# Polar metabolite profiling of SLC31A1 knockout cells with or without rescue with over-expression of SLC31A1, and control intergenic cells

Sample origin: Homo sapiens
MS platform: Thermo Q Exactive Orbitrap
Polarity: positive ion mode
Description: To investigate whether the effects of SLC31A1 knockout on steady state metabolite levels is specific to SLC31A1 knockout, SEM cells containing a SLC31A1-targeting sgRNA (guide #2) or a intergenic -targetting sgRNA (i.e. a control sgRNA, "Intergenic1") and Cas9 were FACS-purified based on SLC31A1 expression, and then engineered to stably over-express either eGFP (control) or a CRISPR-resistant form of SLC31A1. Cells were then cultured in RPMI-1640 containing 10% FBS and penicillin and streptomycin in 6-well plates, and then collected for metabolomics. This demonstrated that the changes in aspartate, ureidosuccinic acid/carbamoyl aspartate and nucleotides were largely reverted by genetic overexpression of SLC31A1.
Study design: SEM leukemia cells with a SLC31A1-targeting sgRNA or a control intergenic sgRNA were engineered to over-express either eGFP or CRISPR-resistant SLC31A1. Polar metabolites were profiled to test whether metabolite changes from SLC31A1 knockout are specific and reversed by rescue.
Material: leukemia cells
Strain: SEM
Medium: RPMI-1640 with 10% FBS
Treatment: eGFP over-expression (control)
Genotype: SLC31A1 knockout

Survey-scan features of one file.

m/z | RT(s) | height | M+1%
83.060 | 297 | 3.6e6 | -
166.086 | 302 | 8.8e7 | 10
120.081 | 302 | 5.8e7 | 9
176.113 | 303 | 8.0e7 | 0
129.104 | 303 | 4.1e7 | -
175.110 | 303 | 6.2e6 | -
128.101 | 303 | 3.0e6 | -
112.087 | 306 | 4.5e6 | 5
228.159 | 306 | 3.6e6 | 11
158.117 | 310 | 3.9e7 | 8
140.107 | 310 | 6.7e6 | 7
111.081 | 310 | 4.9e6 | 6
83.060 | 310 | 3.6e6 | -
414.006 | 311 | 5.6e7 | 17
809.978 | 311 | 6.2e6 | 35
220.118 | 316 | 1.4e7 | -
336.023 | 316 | 5.3e6 | -
83.060 | 321 | 3.5e6 | -
86.096 | 324 | 9.1e6 | -
353.116 | 330 | 1.5e7 | 16
309.127 | 332 | 4.2e6 | 16
127.050 | 332 | 3.4e6 | -
111.055 | 333 | 2.2e7 | 6
144.982 | 333 | 1.3e7 | 4
129.066 | 333 | 1.1e7 | 5
173.092 | 333 | 3.7e6 | 7
86.096 | 335 | 5.9e7 | 5
73.076 | 335 | 9.2e6 | 3
112.087 | 335 | 4.4e6 | -
141.066 | 335 | 3.0e6 | 7
97.076 | 335 | 2.9e6 | -
98.071 | 335 | 2.8e6 | -
132.102 | 337 | 2.7e8 | 7
139.119 | 337 | 8.4e7 | 0
418.961 | 337 | 3.8e6 | 15
138.116 | 337 | 3.6e6 | -
209.092 | 338 | 3.0e6 | 11
83.060 | 340 | 5.2e6 | -
192.086 | 341 | 3.1e6 | 9
188.092 | 341 | 3.0e6 | 10
221.092 | 343 | 6.4e6 | 12
157.061 | 345 | 2.9e6 | 7
204.123 | 346 | 4.7e7 | 10
104.070 | 348 | 3.8e6 | -
284.070 | 348 | 3.8e6 | -
760.585 | 348 | 3.5e6 | -
124.087 | 348 | 3.1e6 | -
788.616 | 348 | 2.9e6 | 51
85.076 | 356 | 9.8e6 | -
83.060 | 356 | 5.1e6 | -
284.070 | 356 | 4.9e6 | -
103.087 | 356 | 4.0e6 | -
162.076 | 356 | 3.7e6 | -
124.087 | 356 | 2.8e6 | -
118.091 | 357 | 4.0e6 | 8
118.090 | 357 | 2.9e6 | 12
86.096 | 359 | 6.0e7 | 5
92.110 | 360 | 1.5e7 | -
118.086 | 362 | 5.5e8 | 0
119.089 | 362 | 3.0e7 | 2
86.096 | 364 | 5.8e7 | 6
118.082 | 364 | 4.8e6 | -
155.054 | 373 | 1.2e7 | 3
133.072 | 373 | 1.1e7 | 4
104.071 | 373 | 4.1e6 | -
239.086 | 375 | 3.0e6 | -
188.070 | 379 | 2.6e7 | 12
205.097 | 379 | 2.5e7 | 12
102.055 | 379 | 3.1e6 | -
150.058 | 381 | 6.8e7 | 5
133.032 | 381 | 1.8e7 | 5
104.053 | 381 | 4.3e6 | 6
109.063 | 381 | 3.6e6 | -
228.196 | 381 | 3.1e6 | 16
155.069 | 381 | 2.9e6 | -
158.068 | 381 | 2.9e6 | 10
118.123 | 381 | 2.9e6 | 8
156.072 | 383 | 6.4e7 | -
138.048 | 383 | 1.9e7 | -
90.055 | 383 | 1.2e7 | -
102.055 | 387 | 4.2e6 | -
120.065 | 387 | 3.3e6 | 5
90.091 | 390 | 7.8e6 | 4
90.055 | 392 | 1.7e7 | 4
73.065 | 397 | 1.0e7 | 5
159.076 | 398 | 4.4e7 | 6
141.066 | 398 | 3.5e7 | 6
123.055 | 398 | 3.1e6 | -
144.982 | 406 | 9.3e6 | -
227.086 | 410 | 6.0e6 | 5
219.097 | 414 | 4.5e6 | 9
241.079 | 416 | 6.0e6 | 8
436.143 | 418 | 1.0e7 | 15
203.139 | 418 | 6.9e6 | 10
211.069 | 418 | 6.6e6 | 7
127.050 | 419 | 2.9e7 | 6
125.034 | 419 | 2.6e7 | 5
109.040 | 419 | 8.3e6 | 6
205.118 | 419 | 6.7e6 | 7
130.050 | 419 | 6.2e6 | 6
